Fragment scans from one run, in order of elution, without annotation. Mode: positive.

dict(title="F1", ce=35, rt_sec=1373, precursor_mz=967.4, x=np.array([516.2,746.8,791.7,835.7,869.1,949.5]), I=np.array([44,100,99,95,58,53]))

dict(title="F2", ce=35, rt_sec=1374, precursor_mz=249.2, x=np.array([100.8,114.9,116.8,158.7,162.9,173.0,174.7,189.1,190.9,193.2,203.1,217.0,221.1,230.9]), I=np.array([5,38,16,4,2,100,11,4,3,3,7,2,4,31]))

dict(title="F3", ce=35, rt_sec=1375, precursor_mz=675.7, x=np.array([370.9,385.1,431.0,458.0,488.7,501.2,543.7,544.3,564.5,569.3,638.1,657.8,658.9]), I=np.array([72,59,53,59,23,22,23,51,34,23,34,100,25]))

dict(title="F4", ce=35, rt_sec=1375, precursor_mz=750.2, x=np.array([426.8,562.6,614.4,706.2,731.5]), I=np.array([100,42,34,54,88]))

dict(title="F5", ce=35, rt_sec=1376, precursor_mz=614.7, x=np.array([210.8,355.0,356.0,357.1,409.4,424.0,466.2,467.1,468.3,484.1,485.1,486.1,539.9,570.8,596.2,597.1]), I=np.array([3,61,71,20,2,2,4,4,3,45,100,32,2,5,39,10]))

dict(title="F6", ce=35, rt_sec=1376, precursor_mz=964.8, x=np.array([797.3]), I=np.array([100]))

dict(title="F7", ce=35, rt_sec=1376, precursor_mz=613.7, x=np.array([355.1,356.2,409.1,466.1,484.2,485.2,538.2,595.3]), I=np.array([73,4,3,4,100,6,3,16]))

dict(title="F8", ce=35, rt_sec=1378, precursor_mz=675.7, x=np.array([362.2,384.2,413.8,448.9,483.1,488.4,500.7,576.1,588.2,629.1,657.4,658.5]), I=np.array([78,29,26,33,15,100,20,27,19,62,40,64]))

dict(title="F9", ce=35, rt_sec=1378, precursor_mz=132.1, x=np.array([85.9]), I=np.array([100]))

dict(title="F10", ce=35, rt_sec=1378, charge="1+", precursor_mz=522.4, x=np.array([149.0,256.3,303.0,333.9,346.1,386.1,390.0,391.1,404.3,413.8,441.9,443.9,473.1,475.7,476.6,504.1,505.3,510.9]), I=np.array([6,14,15,9,18,17,15,97,30,13,16,18,17,9,13,100,7,37]))

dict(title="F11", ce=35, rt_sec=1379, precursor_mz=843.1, x=np.array([799.2,812.9]), I=np.array([44,100]))

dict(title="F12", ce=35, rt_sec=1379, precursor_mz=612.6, x=np.array([235.1,336.2,337.1,355.0,372.1,409.2,466.1,484.2,538.1,595.1,596.2,603.1]), I=np.array([3,2,2,83,3,6,3,100,3,31,3,3]))

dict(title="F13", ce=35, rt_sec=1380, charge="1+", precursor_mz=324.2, x=np.array([212.1,268.1]), I=np.array([3,100]))

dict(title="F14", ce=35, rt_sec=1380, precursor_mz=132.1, x=np.array([85.8]), I=np.array([100]))

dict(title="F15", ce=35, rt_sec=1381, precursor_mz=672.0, x=np.array([200.2,264.1,428.2,428.8,447.1,476.9,481.2,491.5,492.2,574.3,610.1,653.9,654.5]), I=np.array([45,98,98,25,62,48,27,71,93,90,100,36,22]))

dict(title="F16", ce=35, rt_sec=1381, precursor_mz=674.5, x=np.array([259.1,462.3,487.1,511.9,528.0,628.2,630.6,632.9,650.8,656.5,657.1]), I=np.array([13,29,30,28,68,100,30,56,52,37,13]))

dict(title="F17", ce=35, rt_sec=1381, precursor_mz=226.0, x=np.array([110.0,119.9,129.8,137.1,143.8,147.8,150.0,165.9,179.9,181.1,181.9,184.1,184.8,190.1,191.0,198.0,208.0,209.0,210.1,210.8,216.3,226.0]), I=np.array([4,15,7,5,8,9,8,4,24,11,17,4,16,7,5,18,100,15,32,7,4,4]))

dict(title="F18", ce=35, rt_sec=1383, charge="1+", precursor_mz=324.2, x=np.array([212.1,268.1]), I=np.array([3,100]))

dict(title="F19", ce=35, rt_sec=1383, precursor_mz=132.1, x=np.array([85.9]), I=np.array([100]))

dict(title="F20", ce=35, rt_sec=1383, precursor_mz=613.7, x=np.array([355.1,356.1,409.1,466.2,484.1,485.1,595.2,596.2]), I=np.array([80,5,4,6,100,10,21,2]))

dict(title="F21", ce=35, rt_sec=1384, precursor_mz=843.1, x=np.array([762.8,806.9]), I=np.array([100,53]))

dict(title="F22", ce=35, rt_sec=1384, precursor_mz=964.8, x=np.array([789.1,892.8,902.7,946.7,947.4]), I=np.array([57,100,31,32,91]))

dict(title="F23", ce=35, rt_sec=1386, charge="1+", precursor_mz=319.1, x=np.array([131.9,188.0,301.0]), I=np.array([100,3,3]))

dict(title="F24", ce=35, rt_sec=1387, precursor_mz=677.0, x=np.array([284.3,370.3,460.3,473.5,489.4,497.4,529.2,584.9,586.8,618.0,658.5]), I=np.array([39,33,27,83,100,36,24,60,36,63,71]))

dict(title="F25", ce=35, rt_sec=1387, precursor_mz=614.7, x=np.array([355.0,356.1,357.1,407.8,410.4,427.3,467.5,468.2,484.2,485.1,486.2,510.2,530.8,586.5,595.4,596.2,597.3]), I=np.array([50,53,22,2,3,3,9,6,44,100,47,3,2,5,5,19,19]))

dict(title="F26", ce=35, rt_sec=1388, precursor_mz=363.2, x=np.array([132.0,202.1,214.0,223.2,232.0,317.1,318.9,345.1,351.3,356.6,357.8]), I=np.array([42,2,10,2,100,9,3,4,2,3,2]))

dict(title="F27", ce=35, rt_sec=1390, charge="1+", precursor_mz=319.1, x=np.array([132.0,188.1,301.1]), I=np.array([100,3,2]))

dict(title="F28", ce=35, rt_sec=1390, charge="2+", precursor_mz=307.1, x=np.array([129.9,131.0,230.9,242.5,243.1,260.5,261.1,269.6,275.6,289.0,298.5,299.1,355.1,356.2,380.9,409.1,466.1,484.1,485.3,538.2,539.2]), I=np.array([90,3,3,27,6,2,2,43,55,5,84,11,100,7,6,15,2,69,8,12,2]))

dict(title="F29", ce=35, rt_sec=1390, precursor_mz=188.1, x=np.array([169.9]), I=np.array([100]))

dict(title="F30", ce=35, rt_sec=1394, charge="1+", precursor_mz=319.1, x=np.array([132.0,188.0,301.3]), I=np.array([100,3,3]))

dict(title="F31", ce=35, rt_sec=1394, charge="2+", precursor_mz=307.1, x=np.array([129.9,131.0,178.8,231.0,242.6,260.7,269.6,275.6,289.1,298.6,355.1,356.2,381.1,409.2,466.1,484.1,485.2,538.1,539.2]), I=np.array([93,3,4,2,36,5,31,54,6,97,100,8,5,16,3,62,9,14,3]))

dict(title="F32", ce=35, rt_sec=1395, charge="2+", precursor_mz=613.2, x=np.array([355.1,409.1,466.1,484.1,538.2,595.2]), I=np.array([77,3,4,100,4,27]))

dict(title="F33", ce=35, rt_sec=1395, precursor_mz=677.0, x=np.array([240.0,366.2,372.3,472.0,510.3,529.2,578.3,589.0,620.5,659.0,660.0]), I=np.array([36,20,27,30,18,52,16,100,48,26,37]))

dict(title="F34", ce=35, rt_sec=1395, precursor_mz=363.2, x=np.array([131.9,202.0,214.0,223.1,232.0,273.2,294.8,341.9,343.1,345.1,356.9]), I=np.array([47,4,10,3,100,3,3,3,2,4,12]))

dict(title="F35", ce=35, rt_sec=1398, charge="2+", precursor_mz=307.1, x=np.array([129.9,130.9,179.1,231.0,242.7,246.7,260.9,269.6,275.6,288.9,298.5,299.2,355.0,356.1,381.0,409.1,466.1,484.1,485.2,520.0,538.3]), I=np.array([95,2,2,3,32,2,5,39,58,5,80,12,100,8,6,14,2,65,7,3,15]))

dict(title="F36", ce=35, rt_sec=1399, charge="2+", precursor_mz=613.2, x=np.array([355.1,409.2,466.2,484.2,538.2,595.2]), I=np.array([88,6,6,100,2,26]))

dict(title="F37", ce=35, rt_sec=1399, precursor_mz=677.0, x=np.array([469.1,488.8,503.2,508.3,558.6,581.1,641.0,643.4,652.7,658.5,660.5]), I=np.array([34,33,22,34,40,18,62,45,100,49,26]))

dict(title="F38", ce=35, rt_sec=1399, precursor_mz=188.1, x=np.array([169.9]), I=np.array([100]))

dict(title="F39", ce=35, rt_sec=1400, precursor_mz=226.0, x=np.array([99.9,105.0,105.9,112.9,120.1,127.1,144.2,148.1,162.1,169.1,172.2,178.2,179.9,182.0,184.8,191.1,203.0,207.3,208.0,209.2,210.1,217.0]), I=np.array([4,5,5,4,10,4,4,4,7,4,10,5,13,16,37,7,6,7,100,10,14,13]))

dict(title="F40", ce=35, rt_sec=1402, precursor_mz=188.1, x=np.array([169.9]), I=np.array([100]))

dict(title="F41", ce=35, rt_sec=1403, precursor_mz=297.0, x=np.array([166.0,169.2,237.0,255.7,260.8,277.0,278.2,279.0,281.0,284.7,285.7,290.9]), I=np.array([12,2,4,5,3,3,3,44,100,3,2,4]))

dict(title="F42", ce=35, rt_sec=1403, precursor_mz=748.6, x=np.array([453.9,465.1,481.1,486.1,531.3,555.4,558.8,560.9,609.6,619.3,651.0,655.1,693.9,731.4]), I=np.array([24,17,18,17,53,16,32,17,28,17,45,100,18,28]))

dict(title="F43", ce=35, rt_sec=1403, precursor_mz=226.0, x=np.array([104.9,119.9,127.2,144.1,146.9,150.0,151.1,154.0,166.0,178.1,180.0,181.3,182.1,184.7,190.0,197.1,198.0,207.3,208.0,209.0,210.0,217.5]), I=np.array([6,11,7,5,7,5,7,5,6,9,26,6,11,31,9,6,12,16,100,25,23,14]))

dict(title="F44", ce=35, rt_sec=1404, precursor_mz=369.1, x=np.array([136.0,165.0,182.0,204.0,238.0,323.0,327.1,351.3,357.5,360.1,362.7]), I=np.array([6,11,100,3,2,3,2,5,5,4,8]))

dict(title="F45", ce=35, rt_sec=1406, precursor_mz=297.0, x=np.array([166.1,251.1,253.0,261.1,278.9,281.0]), I=np.array([20,3,3,3,50,100]))

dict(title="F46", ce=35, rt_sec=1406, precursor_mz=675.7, x=np.array([284.2,460.1,478.2,487.3,488.2,497.2,541.0,544.9,570.0,582.7,585.7,598.2,608.4,616.2,657.2]), I=np.array([24,12,17,46,21,15,23,14,21,21,10,9,100,11,33]))

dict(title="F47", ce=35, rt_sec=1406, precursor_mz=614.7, x=np.array([194.2,205.0,211.0,256.7,355.2,356.1,357.1,409.2,410.1,411.0,412.3,428.0,466.9,483.0,484.3,485.1,486.1,539.3,542.4,574.8,596.1,597.3]), I=np.array([5,2,3,2,51,27,14,2,3,2,2,5,4,5,19,100,24,4,3,4,34,2]))

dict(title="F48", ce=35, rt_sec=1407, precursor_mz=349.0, x=np.array([132.0,133.0,136.0,199.1,209.2,214.9,230.9,248.9,265.5,272.0,302.9,305.3,320.1,330.3,331.1,331.9,336.5,337.3,337.9,342.6,343.2,344.3]), I=np.array([6,6,6,4,7,5,28,95,4,4,6,6,13,7,23,7,6,40,15,100,30,4]))

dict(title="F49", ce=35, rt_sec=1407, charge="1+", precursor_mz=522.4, x=np.array([192.0,260.1,264.9,284.2,328.0,335.3,341.3,347.8,360.3,375.1,380.0,391.1,404.1,423.8,442.0,457.8,458.6,484.2,502.0,504.5,505.4,513.1]), I=np.array([13,12,14,20,17,8,10,22,14,16,11,100,26,47,11,9,13,9,16,12,12,37]))

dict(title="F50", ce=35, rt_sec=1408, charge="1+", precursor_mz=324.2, x=np.array([212.0,268.1]), I=np.array([3,100]))

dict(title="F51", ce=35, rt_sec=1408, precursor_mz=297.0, x=np.array([166.1,182.9,253.1,260.4,269.2,277.1,279.0,281.0,288.1,288.8]), I=np.array([21,2,2,2,2,6,58,100,3,4]))

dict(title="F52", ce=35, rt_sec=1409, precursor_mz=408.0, x=np.array([289.9,307.8,389.1,389.8,401.6]), I=np.array([100,17,4,14,3]))

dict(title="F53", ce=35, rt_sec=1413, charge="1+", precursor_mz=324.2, x=np.array([212.0,268.1]), I=np.array([3,100]))

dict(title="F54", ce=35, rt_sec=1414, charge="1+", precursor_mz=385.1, x=np.array([133.9,135.9,232.1,250.1,367.0,368.1]), I=np.array([44,72,7,100,3,2]))

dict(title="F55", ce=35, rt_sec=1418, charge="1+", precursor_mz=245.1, x=np.array([112.8,227.1]), I=np.array([100,3]))

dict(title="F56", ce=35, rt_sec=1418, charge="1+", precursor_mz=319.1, x=np.array([131.9,187.9]), I=np.array([100,4]))

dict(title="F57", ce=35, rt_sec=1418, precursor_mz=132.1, x=np.array([85.8]), I=np.array([100]))

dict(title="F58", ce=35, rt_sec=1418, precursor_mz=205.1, x=np.array([84.8,101.8,161.9,187.1,188.0]), I=np.array([4,89,3,5,100]))

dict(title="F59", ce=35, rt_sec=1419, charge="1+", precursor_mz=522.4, x=np.array([271.2,319.1,350.9,351.7,362.0,366.2,375.7,387.8,390.8,407.2,409.7,418.0,430.1,447.1,462.0,477.3,478.4,504.1,505.4,506.6,512.8,513.8]), I=np.array([7,5,5,9,7,4,18,6,100,20,11,5,18,10,11,4,6,53,7,22,28,8]))

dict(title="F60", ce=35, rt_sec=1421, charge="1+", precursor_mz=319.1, x=np.array([131.9,188.0]), I=np.array([100,4]))

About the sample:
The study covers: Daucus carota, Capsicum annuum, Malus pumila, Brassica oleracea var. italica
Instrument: LTQ-FT (Thermo Fisher Scientific)
Sample: tissue: shoot; organism: Brassica rapa var. pekinensis; isolate: KDRI2022_SE62_KP005
Data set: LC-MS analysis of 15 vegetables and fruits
